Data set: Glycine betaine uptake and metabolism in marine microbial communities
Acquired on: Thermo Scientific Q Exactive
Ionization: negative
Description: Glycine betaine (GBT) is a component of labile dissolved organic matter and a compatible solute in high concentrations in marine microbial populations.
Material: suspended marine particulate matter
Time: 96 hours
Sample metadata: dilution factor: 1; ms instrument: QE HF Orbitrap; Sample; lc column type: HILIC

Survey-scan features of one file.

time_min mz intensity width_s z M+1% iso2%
8.71 136.0506 4.0e5 4 - - -
8.71 138.0662 3.5e5 5 - - -
8.71 138.8743 3.3e5 10 - - -
8.71 157.0511 2.8e5 28 - - -
8.71 150.0664 2.8e5 13 - - -
8.71 133.0509 2.7e5 25 - - -
8.71 81.0446 2.7e5 50 - - -
8.71 175.0617 2.3e5 13 - - -
8.71 111.0553 2.1e5 12 - - -
8.71 122.0348 1.9e5 25 - - -
8.71 124.0506 1.8e5 10 - - -
8.71 92.0494 1.4e5 19 - - -
8.72 61.0046 2.0e5 29 - - -
8.72 256.2365 1.5e5 25 - - -
8.72 129.0912 8.0e4 12 - - -
8.74 136.8765 2.3e5 12 - - -
8.74 284.2678 1.3e5 17 - - -
8.75 227.9985 1.8e5 18 - - -
8.75 119.9458 1.6e5 16 - - -
8.77 171.1383 1.9e5 20 - - -
8.77 173.8281 1.0e5 14 - - -
8.79 65.0133 4.9e5 12 - - -
8.79 61.0020 4.0e5 8 - - -
8.79 92.0242 3.2e5 8 - - -
8.79 107.0433 2.8e5 19 - - -
8.79 135.8938 2.7e5 27 - - -
8.79 110.0348 1.4e5 6 - - -
8.79 85.0283 1.4e5 20 - - -
8.79 136.0120 1.3e5 12 - - -
8.79 60.9743 1.3e5 10 - - -
8.79 99.0188 1.1e5 11 - - -
8.80 172.8297 1.7e5 13 - - -
8.80 150.8857 1.6e5 28 - - -
8.80 150.0412 1.4e5 19 - - -
8.82 171.8307 4.4e5 22 - - -
8.82 182.9295 2.1e5 18 - - -
8.82 168.8354 1.8e5 18 - - -
8.82 132.8992 1.5e5 14 - - -
8.82 304.9340 1.5e5 12 - - -
8.82 144.0558 1.3e5 14 - - -
8.82 306.9308 1.2e5 9 - - -
8.83 170.8325 2.8e5 18 - - -
8.83 214.0804 1.9e5 11 - - -
8.83 177.8593 1.7e5 14 - - -
8.83 256.0595 1.4e5 14 - - -
8.83 89.0232 1.1e5 8 - - -
8.85 195.8105 8.9e4 17 - - -
8.86 174.8604 1.5e5 14 - - -
8.86 189.0155 1.3e5 8 - - -
8.86 184.9267 1.1e5 6 - - -
8.86 125.0345 9.8e4 9 - - -
8.88 60.9570 1.6e5 9 - - -
8.88 210.9315 9.6e4 8 - - -
8.88 197.8075 7.4e4 9 - - -
8.89 60.8696 6.7e5 7 - - -
8.89 159.9046 2.2e5 22 - - -
8.89 166.8347 1.1e5 22 - - -
8.91 61.0167 2.9e5 9 - - -
8.91 248.0540 7.4e4 10 - - -
8.92 156.0424 1.6e5 12 - - -
8.92 151.0253 1.2e5 18 - - -
8.94 146.0449 1.3e5 8 - - -
8.94 158.9082 1.1e5 30 - - -
8.96 208.9343 1.7e5 14 - - -
8.96 270.7981 1.3e5 19 - - -
8.96 134.8965 1.2e5 18 - - -
8.97 228.0021 1.4e5 9 - - -
8.97 284.2679 1.3e5 16 - - -
8.97 346.8916 1.2e5 17 - - -
8.97 304.7651 9.1e4 7 - - -
8.97 179.8596 8.9e4 16 - - -
8.99 152.8828 2.0e5 27 - - -
8.99 188.8474 1.2e5 15 - - -
8.99 212.9602 7.7e4 11 - - -
9.00 176.8582 1.3e5 31 - - -
9.00 246.8066 1.1e5 14 - - -
9.00 137.9396 1.1e5 22 - - -
9.00 146.0237 8.1e4 10 - - -
9.00 208.0612 8.1e4 9 - - -
9.02 60.9840 5.3e5 7 - - -
9.02 246.0572 2.7e5 62 - - -
9.02 214.9448 1.6e5 22 - - -
9.02 268.8012 1.5e5 22 - - -
9.02 188.0923 1.3e5 13 - - -
9.02 250.9219 1.3e5 15 - - -
9.02 248.8037 1.1e5 11 - - -
9.02 210.8420 1.0e5 24 - - -
9.02 326.7599 7.7e4 6 - - -
9.04 89.0232 8.1e4 36 - - -
9.05 60.8696 4.9e5 5 - - -
9.05 150.0664 1.2e5 23 - - -
9.07 212.9477 2.8e5 26 - - -
9.07 204.8249 9.1e4 18 - - -
9.07 186.8501 8.7e4 7 - - -
9.07 188.8791 8.4e4 6 - - -
9.08 120.0556 2.7e5 9 - - -
9.08 130.0400 2.6e5 11 - - -
9.08 118.0400 1.9e5 7 - - -
9.08 208.8449 7.9e4 8 - - -
9.08 96.0080 7.7e4 34 - - -
